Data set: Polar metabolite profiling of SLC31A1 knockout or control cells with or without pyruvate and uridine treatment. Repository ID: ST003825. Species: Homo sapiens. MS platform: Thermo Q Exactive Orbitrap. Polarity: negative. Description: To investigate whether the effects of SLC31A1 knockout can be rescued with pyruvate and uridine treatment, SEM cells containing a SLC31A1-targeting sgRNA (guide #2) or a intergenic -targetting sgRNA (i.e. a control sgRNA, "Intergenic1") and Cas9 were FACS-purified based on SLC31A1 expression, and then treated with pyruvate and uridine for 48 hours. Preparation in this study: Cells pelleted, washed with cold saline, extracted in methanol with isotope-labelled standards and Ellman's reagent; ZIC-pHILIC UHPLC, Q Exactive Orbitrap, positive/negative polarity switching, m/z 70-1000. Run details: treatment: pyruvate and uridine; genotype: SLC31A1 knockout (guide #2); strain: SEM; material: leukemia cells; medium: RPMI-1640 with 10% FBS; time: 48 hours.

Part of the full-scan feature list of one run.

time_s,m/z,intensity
1090,885.700,1.2e5
1090,830.054,1.0e5
1090,630.774,9.1e4
1090,924.685,9.0e4
1091,498.845,1.2e5
1091,946.672,2.6e5
1091,668.765,2.2e5
1091,457.838,1.1e5
1091,880.698,8.5e4
1092,355.873,1.0e6
1092,681.757,1.6e5
1092,564.800,7.6e4
1093,628.774,1.0e6
1093,840.707,6.2e5
1093,734.738,4.8e5
1093,162.968,2.6e5
1093,701.753,2.0e5
1093,648.770,1.9e5
1093,432.873,1.8e5
1093,962.645,1.6e5
1093,754.737,1.5e5
1093,787.723,1.5e5
1093,356.375,1.2e5
1093,293.899,1.0e5
1093,709.739,8.0e4
1094,408.855,1.1e6
1094,392.881,2.6e5
1094,522.806,1.3e6
1094,95.986,8.7e5
1094,562.801,8.2e5
1094,363.860,4.6e5
1094,856.680,3.2e5
1094,383.857,3.1e5
1094,326.909,2.5e5
1094,309.894,2.2e5
1094,458.833,2.0e5
1094,342.884,1.9e5
1094,288.896,1.9e5
1094,415.859,1.6e5
1094,742.724,1.6e5
1094,684.742,1.5e5
1094,689.744,1.5e5
1094,575.790,1.3e5
1094,762.724,1.3e5
1094,595.786,1.1e5
1094,500.825,1.0e5
1095,284.899,5.2e5
1095,636.761,1.6e5
1095,603.773,9.8e4
1096,644.747,4.6e5
1096,750.715,3.3e5
1096,656.756,1.6e5
1096,391.842,1.6e5
1096,477.812,1.2e5
1096,469.824,1.0e5
1096,611.762,9.7e4
1096,664.743,9.1e4
1096,591.763,8.5e4
1097,538.780,6.3e5
1097,364.991,8.7e5
1097,275.013,6.7e5
1097,306.986,5.2e5
1097,424.829,3.5e5
1097,286.917,3.4e5
1097,285.933,2.9e5
1097,228.013,2.8e5
1097,872.654,2.0e5
1097,371.847,1.9e5
1097,978.618,1.4e5
1097,697.731,1.0e5
1097,272.901,1.0e5
1097,540.778,9.3e4
1097,583.776,8.5e4
1097,448.847,8.2e4
1098,472.809,9.0e5
1098,578.774,4.0e5
1099,72.970,1.1e6
1099,328.850,4.0e5
1099,220.945,3.7e5
1099,269.901,2.8e5
1099,219.961,1.6e5
1099,325.925,1.3e5
1099,700.715,1.3e5
1099,203.929,1.1e5
1099,485.798,9.6e4
1099,994.593,9.2e4
1099,599.750,8.6e4
1099,652.735,8.5e4
1099,206.929,8.3e4
1099,705.717,8.1e4
1099,758.701,7.9e4
1100,660.721,2.8e5
1100,379.834,1.0e5
1100,180.932,4.3e5
1100,594.748,2.3e5
1100,766.688,2.2e5
1100,782.662,1.7e5
1100,200.942,1.6e5
1100,156.952,1.2e5
1100,888.627,1.2e5
1100,672.730,7.5e4
1100,662.720,7.5e4
1102,448.790,9.6e5
1102,488.783,5.2e5
1102,554.756,4.0e5
1102,302.891,1.8e5
1102,300.873,1.1e5
1102,493.785,1.1e5
1102,668.709,8.3e4
1103,450.788,2.0e5
1103,325.868,9.6e4
1103,382.819,1.0e6
1103,161.958,4.9e5
1103,140.940,3.9e5
1103,344.824,2.8e5
1103,184.930,2.1e5
1103,440.803,1.5e5
1103,141.974,1.2e5
1103,904.601,1.0e5
1103,301.907,8.2e4
1103,661.722,7.8e4
1103,669.708,7.5e4
1105,194.908,6.6e5
1105,676.697,2.2e5
1105,384.817,2.1e5
1105,610.724,1.3e5
1105,261.883,1.1e5
1105,506.755,8.6e4
1106,262.878,5.5e5
1106,570.730,2.6e5
1106,180.952,2.2e5
1106,798.636,1.5e5
1106,97.984,1.5e5
1106,304.870,1.5e5
1106,285.875,1.3e5
1106,200.904,1.2e5
1106,196.906,1.1e5
1106,236.919,8.7e4
1106,716.689,7.8e4
1107,692.671,1.1e5
1107,360.798,9.4e4
1108,72.970,1.5e6
1108,198.906,7.8e5
1108,119.002,2.2e5
1108,183.935,1.0e5
1109,236.861,1.2e6
1109,398.793,3.7e5
1109,320.844,1.3e5
1109,160.950,1.4e6
1109,342.826,1.4e6
1109,276.854,1.3e6
1109,154.916,5.3e5
1109,464.764,4.5e5
1109,358.800,3.5e5
1109,118.958,3.2e5
1109,504.756,2.8e5
1109,278.852,2.6e5
1109,238.859,2.3e5
1109,292.828,1.6e5
1109,480.738,1.5e5
1109,466.762,1.3e5
1109,520.730,1.2e5
1109,74.968,1.1e5
1109,162.948,1.1e5
1109,156.914,9.4e4
1109,222.891,7.8e4
1109,414.766,7.6e4
1111,586.703,1.3e5
1111,814.610,7.7e4
1112,501.772,8.8e4
1127,644.747,1.9e5
1127,872.654,1.2e5
1130,652.735,7.9e4
1132,522.806,1.9e5
1133,440.861,1.6e5
1134,363.860,1.3e5
1134,375.869,1.3e5
1135,383.857,9.0e4
1135,347.886,8.5e4
1135,628.774,1.6e5
1135,750.715,1.3e5
1135,856.681,1.2e5
1135,840.707,8.4e4
1135,697.732,7.8e4
1136,562.801,1.1e5
1138,408.856,1.6e5
1140,400.869,4.0e5
1140,355.873,1.4e5
1141,506.832,9.8e4
1145,112.988,1.1e5
1163,94.993,4.6e5
1170,112.988,8.6e4
1187,364.991,1.9e5
1187,275.013,1.6e5
1187,362.993,1.5e5
1195,99.009,3.5e5
